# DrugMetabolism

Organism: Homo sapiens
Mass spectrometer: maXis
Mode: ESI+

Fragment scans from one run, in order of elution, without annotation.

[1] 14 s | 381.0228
mz,intensity
381.021,999
203.050,860
80.947,282
214.888,180
337.036,117
204.054,96
264.853,74
255.026,73
306.831,66
178.009,64
288.827,59
254.830,57
196.863,56
178.027,54
206.912,54
322.783,52
206.892,47
309.043,47
96.922,46
262.820,46
207.015,43
232.900,42
303.165,42
320.784,41
82.942,39
316.818,39
353.025,38
235.091,36

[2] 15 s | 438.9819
mz,intensity
403.004,999
381.018,135
404.007,126
207.016,79
254.819,76
390.983,54
256.817,41
138.905,40

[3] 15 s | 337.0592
mz,intensity
337.060,999
204.022,149
96.922,101
279.054,97
175.043,69
233.047,63
220.016,58
138.050,49
247.061,44
156.875,37
280.055,36
154.873,32
200.046,30
217.040,29
161.037,29
203.043,29
218.919,28
244.868,25
301.016,25
98.916,22
158.963,22
182.036,22
80.948,21
203.078,21
235.072,21
146.019,20
265.053,20
90.976,18

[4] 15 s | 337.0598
mz,intensity
337.061,999
204.023,127
203.076,64
279.058,49
138.052,43
132.002,38
221.086,28
175.043,27
178.006,24
233.049,23
247.062,23
217.053,22
160.035,15
293.071,15
221.050,13
156.877,11
219.023,11
146.018,10
205.026,10
176.024,9
319.048,9
96.920,9
98.923,8
309.047,8
277.039,8
234.062,8
280.061,7
164.031,7

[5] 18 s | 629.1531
mz,intensity
337.061,999
338.063,107
315.077,101
629.157,77

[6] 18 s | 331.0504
mz,intensity
331.054,999
225.054,207
287.054,202
243.066,139
269.042,97
305.065,77
207.039,49
234.950,34
151.978,29
200.082,28
306.070,28
241.221,27
181.068,26
182.090,26
217.088,26
241.039,26
321.055,26
80.948,25
244.293,25
271.024,25
232.051,24
305.029,24
287.115,23
218.028,22
98.919,22
254.839,22
322.054,20
195.035,20

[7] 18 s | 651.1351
mz,intensity
315.079,999
359.043,539
651.136,301
316.079,107
360.045,82

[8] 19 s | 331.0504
mz,intensity
331.049,999
287.049,249
305.062,168
225.049,164
289.037,104
181.069,72
243.064,72
199.076,58
80.945,57
136.003,53
172.029,47
199.034,43
245.043,43
269.051,43
150.024,42
163.999,42
152.027,41
261.088,41
197.063,39
243.024,37
125.105,36
273.040,36
288.062,36
218.037,35
144.001,34
195.042,34
227.032,34
229.932,34

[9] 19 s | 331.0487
mz,intensity
331.051,999
305.063,195
287.055,108
181.068,44
225.052,44
203.052,34
243.065,31
261.075,30
121.992,25
199.068,25
288.062,25
182.008,22
269.042,21
308.136,19
135.018,19
306.071,19
201.048,18
212.018,18
226.058,18
217.087,18
142.014,17
270.045,17
306.950,16
146.013,16
183.044,15
329.035,15
270.954,15
124.006,14

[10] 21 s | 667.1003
mz,intensity
667.100,999
315.077,805
375.017,634
622.024,619
331.046,270
203.051,107
349.057,95
377.010,93
623.031,84
316.088,81
359.040,75
219.027,72
376.018,70
472.971,69
332.047,65
665.091,64
333.057,57
647.090,54
353.035,51
454.950,50
396.989,49
504.928,47
500.074,46
305.060,43
337.058,39
506.969,36
621.970,33

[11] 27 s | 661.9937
mz,intensity
659.986,999
622.024,325
369.003,319
375.007,171
555.186,135
303.932,122
203.053,118
396.970,115
454.944,112
351.945,108
527.966,108
437.983,105
315.073,102
424.915,102
570.864,99
576.980,99
438.987,85
589.564,72
175.033,69
425.033,69
192.057,62
403.001,62
533.907,62
400.971,59
418.978,59

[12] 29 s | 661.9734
mz,intensity
659.982,999
622.031,425
375.008,260
315.080,243
659.909,146
287.051,116
532.771,105
531.907,99
311.945,88
550.857,88
80.943,86
203.050,83
561.098,83
479.018,80
495.063,75
503.956,72
560.994,69
418.973,66
383.121,61
593.004,61
599.997,61
353.023,52
516.054,50
434.967,47
570.073,44

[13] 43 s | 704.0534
mz,intensity
644.013,999
645.018,163
602.004,60
485.115,46
542.920,42
328.801,40
623.033,40

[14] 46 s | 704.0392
mz,intensity
644.009,999
645.024,118
84.083,60
86.097,55
508.792,44
313.094,43
415.978,41

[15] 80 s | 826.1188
mz,intensity
622.034,999
205.099,330
188.069,278
249.057,178
459.400,139
623.029,131
206.100,126
436.364,123
205.068,94
569.042,92
733.596,92
797.002,92
750.870,84
539.989,79
189.079,73
207.103,73
682.888,71
621.884,66
159.091,63
475.988,60
717.880,60
797.992,60
189.062,58
607.896,55
789.883,55
336.951,52
564.779,47
203.046,45

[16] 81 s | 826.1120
mz,intensity
622.026,999
205.098,393
623.028,179
188.070,175
278.993,93
249.061,87
566.870,85
187.994,81
351.959,77
376.939,77
144.042,68
645.004,68
393.970,66
716.023,66
514.898,64
602.019,64
395.964,60
624.042,60
206.092,54
566.937,54
644.032,52
204.057,50
189.070,48
480.790,46
496.847,46
584.972,46
271.045,44
413.964,40

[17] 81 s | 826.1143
mz,intensity
622.029,999
188.071,172
623.027,104
205.097,82
456.388,65
745.888,63
426.911,59
489.796,59
226.963,51
587.119,50
249.062,47
646.694,47
414.932,45
206.094,43
309.946,41
658.778,41
777.927,41

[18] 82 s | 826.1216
mz,intensity
622.027,999
205.096,612
623.029,154
188.068,134
558.039,110
206.098,105
624.052,98
622.348,90
189.078,72
623.070,70
644.008,70
139.045,69
653.974,67
621.827,60
773.987,59
209.111,56
762.018,54
227.926,51
735.998,51
779.888,51
270.005,49
726.965,49
261.955,44
491.015,42

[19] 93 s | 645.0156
mz,intensity
645.017,999
546.812,183
454.914,167
554.792,141
394.854,131
557.908,131
304.973,120
538.145,120
632.890,94

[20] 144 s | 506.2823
mz,intensity
506.279,999
459.246,400
129.101,355
488.319,242
501.776,233
501.527,167
175.118,161
478.779,143
474.568,140
435.991,134
388.866,125
417.982,125
263.145,122
459.917,122
487.278,122
288.133,119
304.985,119
424.977,116
448.279,110
459.318,110
402.928,104
488.917,104
175.073,101
253.110,101
370.197,101
484.515,101
502.046,101
285.056,95

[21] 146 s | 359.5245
mz,intensity
120.080,999
210.122,465
322.185,455
254.162,281
86.058,173
353.855,173
157.105,119
329.669,114
307.159,108
190.095,106
171.077,88
337.183,87
195.116,81
112.085,78
290.144,76
193.138,75
330.181,73
173.080,68
273.142,68
185.088,62
154.067,59
267.035,59
305.160,56
260.132,53
122.060,52
172.909,52
332.166,49

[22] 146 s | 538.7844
mz,intensity
538.786,999
314.904,141
323.175,118
230.923,111
494.247,111
531.779,111
142.050,108
175.115,104
204.079,104
388.903,104
471.228,104
324.134,101
342.013,101
460.734,101
228.095,98
355.131,98
402.249,98
365.032,94
159.092,91
345.995,91
352.830,91
536.621,91
455.833,84
456.806,84
466.276,81
140.081,77
225.093,71
269.133,71

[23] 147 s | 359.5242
mz,intensity
120.080,999
210.123,987
307.157,296
322.184,259
329.666,256
175.116,247
254.161,224
290.147,224
305.155,215
86.059,203
227.127,145
183.111,136
171.075,131
204.956,125
254.137,119
281.154,119
330.143,105
157.068,102
199.016,99
292.119,99
323.197,99
203.067,96
250.028,96
139.091,93
158.088,93
170.081,93
115.083,90
320.687,90

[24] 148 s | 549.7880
mz,intensity
549.787,999
110.071,243
296.149,193
324.143,120
297.152,63
159.091,52
175.121,43
138.066,39
325.146,35
130.064,33
251.131,30
169.072,28
199.069,24
306.134,24
341.182,24
471.298,23
271.176,22
234.104,21
470.219,20
473.243,19
339.121,18
165.076,17
481.264,17
332.197,17
86.033,16
540.785,16
116.068,16
246.100,15

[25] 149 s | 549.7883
mz,intensity
549.787,999
110.069,202
296.150,126
324.146,74
175.118,59
159.091,36
325.153,25
138.062,24
216.099,21
111.073,17
288.129,17
540.772,17
246.110,16
169.076,16
306.115,14
288.202,13
165.077,13
288.110,12
271.176,11
279.125,11
504.727,11
339.141,10
401.295,10
435.184,10
403.165,9
471.227,9
280.129,9
201.120,9

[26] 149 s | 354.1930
mz,intensity
120.080,999
210.122,432
322.181,206
195.112,182
264.153,141
217.130,139
158.088,129
254.155,115
245.130,114
116.070,112
176.107,102
348.187,92
175.121,91
323.188,89
157.093,88
237.131,88
305.160,77
321.671,75
311.180,72
321.190,72
344.998,70
259.139,69
194.134,67
252.133,64
167.116,57
121.081,53
263.137,53
295.011,52

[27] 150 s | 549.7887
mz,intensity
549.786,999
110.070,137
296.151,100
324.142,79
159.091,61
435.173,47
138.065,39
325.152,34
175.118,27
271.181,27
375.150,24
540.793,24
481.765,23
453.178,22
170.057,21
407.165,21
83.058,20
470.238,20
541.282,20
386.137,19
314.990,18
306.114,18
373.295,18
158.093,17
464.236,17
279.128,17
537.766,17
450.461,16

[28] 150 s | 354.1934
mz,intensity
120.079,999
348.188,339
254.160,337
210.126,268
121.085,243
175.119,177
158.090,158
321.672,145
349.194,145
190.099,141
322.168,131
322.189,131
157.102,127
217.132,120
235.110,110
183.122,106
176.107,100
245.123,98
214.088,91
251.142,89
323.210,79
115.090,75
278.134,75
175.033,71
292.141,71
116.068,69
164.120,64
254.126,64

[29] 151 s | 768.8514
mz,intensity
768.848,999
645.332,151
758.424,120
574.297,90
313.113,75
646.330,73
445.254,72
187.071,69
274.103,49
760.346,42
575.300,39
242.072,38
759.429,37
285.116,35
676.322,35
460.176,33
388.228,31
632.227,31
432.175,30
675.809,29
759.845,29
760.427,29
517.190,28
175.118,27
647.333,26
761.277,24
145.057,22
331.128,22

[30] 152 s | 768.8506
mz,intensity
768.849,999
645.335,174
574.295,99
758.403,95
460.166,78
445.246,66
632.317,66
175.113,53
632.219,51
759.431,47
760.345,47
552.087,46
313.114,44
446.149,43
442.162,42
355.180,41
359.111,39
432.172,36
760.143,36
461.175,35
733.430,35
389.131,33
557.211,33
446.252,32
766.295,31
646.342,31
765.721,31
346.137,30

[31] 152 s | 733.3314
mz,intensity
733.332,999
645.335,304
646.334,177
632.302,165
242.075,159
561.179,117
389.132,114
187.069,112
574.286,111
446.247,97
175.069,77
261.159,73
575.310,70
445.250,68
260.087,65
724.314,64
203.068,62
680.827,62
331.208,61
255.111,60
725.339,59
446.147,58
243.080,57
488.175,57
525.155,57
708.243,57
556.279,55
207.042,54

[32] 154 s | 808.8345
mz,intensity
808.831,999
445.250,448
645.322,326
646.336,170
196.077,142
354.057,137
758.419,131
256.092,129
739.649,126
771.191,116
566.779,106
643.983,106
761.275,106
759.841,104
628.327,99
636.431,99
132.076,96
680.762,96
761.364,96
313.124,94
201.085,91
759.405,91
449.856,89
296.101,86
515.170,86
442.153,83
242.074,81
292.231,81

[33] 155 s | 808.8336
mz,intensity
808.833,999
758.423,121
645.334,115
759.840,96
760.329,82
646.326,80
175.117,79
574.293,71
760.859,57
388.237,56
800.313,46
614.201,45
667.310,45
354.170,42
721.406,42
759.415,41
256.091,40
274.185,36
643.296,35
397.130,34
396.187,33
455.199,33
632.309,33
539.771,31
610.321,31
746.068,31
405.209,30
575.305,30

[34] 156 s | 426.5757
mz,intensity
120.080,999
350.227,954
350.729,756
257.136,747
414.196,603
382.898,594
286.135,531
212.119,522
414.135,477
110.072,450
356.214,450
415.190,441
377.189,423
325.975,414
302.196,405
285.133,378
84.042,369
396.183,360
419.180,360
323.121,351
394.229,351
324.127,342
93.043,333
227.157,315
378.213,315
114.052,297
393.896,297
346.765,288

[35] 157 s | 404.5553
mz,intensity
288.203,999
251.151,589
86.097,454
401.285,387
398.887,375
166.061,303
201.123,229
130.066,212
234.124,176
289.208,163
175.119,144
173.127,136
402.298,120
131.080,119
250.163,119
340.149,117
327.172,107
386.143,107
159.090,105
178.136,100
110.066,98
156.109,92
313.157,92
353.669,88
368.120,85
246.107,79
304.150,79
360.871,75

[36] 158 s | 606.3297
mz,intensity
606.331,999
251.153,204
166.065,113
169.097,113
551.285,113
130.094,103
110.076,86
251.080,86
135.001,83
319.005,83
544.248,83
213.118,79
234.121,79
159.093,76
271.107,71
540.831,66
417.927,64
372.721,59
555.282,59
223.153,56
589.303,56
561.239,54
590.195,54
179.137,52
386.133,47
416.770,47
534.889,44
489.059,42

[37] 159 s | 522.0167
mz,intensity
173.128,999
201.124,387
86.094,362
83.019,186
517.975,152
261.116,148
385.917,142
146.056,133
419.251,130
519.879,127
476.998,124
513.845,124
365.655,121
173.042,118
410.048,114
449.942,114
400.910,108
216.920,105
358.961,105
460.986,105
110.069,102
185.132,99
344.104,99
398.893,99
270.174,96
443.975,96
434.912,93
460.892,93

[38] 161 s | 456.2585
mz,intensity
408.241,999
408.914,474
169.095,322
409.243,310
117.066,213
145.058,142
365.209,140
99.054,121
421.259,121
110.071,107
214.116,107
341.021,105
407.233,105
450.255,103
404.223,101
363.200,100
141.100,92
237.136,90
282.181,90
408.981,82
117.995,80
285.149,80
364.709,80
396.246,80
437.255,78
130.094,76
402.422,76
403.232,76

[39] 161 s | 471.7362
mz,intensity
86.096,999
132.102,447
296.148,259
324.150,220
110.071,216
349.650,207
392.192,179
87.097,139
201.133,139
453.191,136
245.184,111
375.011,109
325.150,100
340.652,98
306.134,89
173.123,88
350.158,86
406.184,86
141.064,80
83.019,79
397.185,79
338.187,75
297.138,70
221.103,68
195.086,64
260.160,64
435.175,64
251.145,63

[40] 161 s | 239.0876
mz,intensity
239.088,999
199.041,107

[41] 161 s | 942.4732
mz,intensity
942.465,999
811.373,177
938.905,141
306.123,135
324.142,114
658.326,114
435.155,111
918.598,111
570.944,108
827.225,102
255.104,99
296.143,96
872.786,96
219.091,93
322.929,93
279.116,90
706.958,90
226.946,87
732.007,87
744.126,87
453.184,84
675.613,84
271.107,81
316.131,81
438.892,81
576.790,81
680.856,81
878.628,81

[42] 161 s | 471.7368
mz,intensity
86.096,999
132.101,328
296.149,242
324.146,222
245.184,208
397.179,179
110.072,94
398.191,90
201.122,70
246.191,67
453.180,64
383.688,57
454.194,55
297.152,51
159.093,45
350.155,45
306.116,44
403.155,44
341.144,43
447.967,43
317.131,42
262.105,40

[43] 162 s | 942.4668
mz,intensity
942.463,999
499.430,169
698.290,146
435.179,140
165.070,130
837.784,130
246.104,123
324.143,123
264.895,110
457.194,110
940.813,110
605.079,107
159.091,104
644.008,104
831.412,104
318.211,101
473.106,97
826.207,97
326.139,88
436.175,88
518.843,88
813.332,88
480.997,84
302.996,81
242.920,78
325.150,78
540.221,78
263.118,75

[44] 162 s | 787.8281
mz,intensity
787.832,999
784.373,173
778.531,150
572.801,106
621.712,104
711.279,104
294.091,101
660.173,98
644.023,93
285.167,91
447.209,88
779.761,85
229.125,83
480.263,83
621.825,78
171.065,75
186.106,75
158.961,72
338.137,72
570.793,72
523.131,70
142.048,67
530.943,67
784.971,67
324.891,65
375.136,62
555.121,62
604.597,62

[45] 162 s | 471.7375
mz,intensity
86.096,999
132.101,522
397.178,245
324.137,179
296.153,116
173.133,92
393.694,78
297.152,75
245.186,71
280.108,70
288.109,70
365.222,65
406.175,63
109.058,61
332.190,61
406.703,61
453.164,60
133.105,58
325.162,58
428.917,54
374.985,53
385.253,53
454.187,49
397.122,48
276.127,46
350.144,46
395.811,46
465.013,46

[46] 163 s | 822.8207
mz,intensity
822.811,999
82.945,586
592.289,538
129.107,519
121.060,451
701.892,432
719.361,375
412.338,365
203.033,346
350.139,336
655.916,336
795.087,336
175.126,327
185.162,327
656.321,327
725.970,327
762.823,317
773.705,317
230.113,307
676.913,307
780.070,307
311.129,298
662.958,298
356.914,279
382.178,279
197.075,269
254.152,269
703.035,269

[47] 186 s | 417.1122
mz,intensity
246.043,999
417.116,661
228.033,613
264.055,379
265.062,165
229.032,141
376.000,135
200.766,123
267.995,108
149.021,97
314.021,75
235.044,73
375.029,66
174.988,62
186.019,62
287.070,62
247.039,49
248.045,49
156.018,46
233.885,42
245.997,42

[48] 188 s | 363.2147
mz,intensity
363.220,999
121.064,661
309.186,297
327.192,294
150.090,240
345.215,199
163.108,156
214.062,147
315.190,144
239.144,133
269.183,133
361.230,127
242.174,121
270.025,110
147.115,107
259.943,107
347.081,107
225.132,104
155.083,98
166.077,98
199.111,98
226.045,95
250.014,95
310.198,95
112.098,92
171.116,92
172.080,92
242.909,92

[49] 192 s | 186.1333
mz,intensity
163.113,999
181.123,348
186.130,234
145.102,127
125.029,112
163.005,96
164.103,89
163.171,87
127.088,69
121.067,49
127.071,47

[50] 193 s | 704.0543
mz,intensity
644.007,999
645.010,292
645.697,109
504.158,95
394.866,86
427.082,86
508.956,86
588.018,86
641.505,77
605.156,73
250.950,69
83.017,66
135.000,62
526.981,60
519.827,55
587.530,55
512.958,49
568.943,47
588.196,42

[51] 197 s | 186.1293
mz,intensity
163.114,999
181.127,295
145.102,237
150.990,105
182.128,83
109.052,75
115.075,75
127.095,71
144.988,67
77.003,51
103.050,49
135.942,47
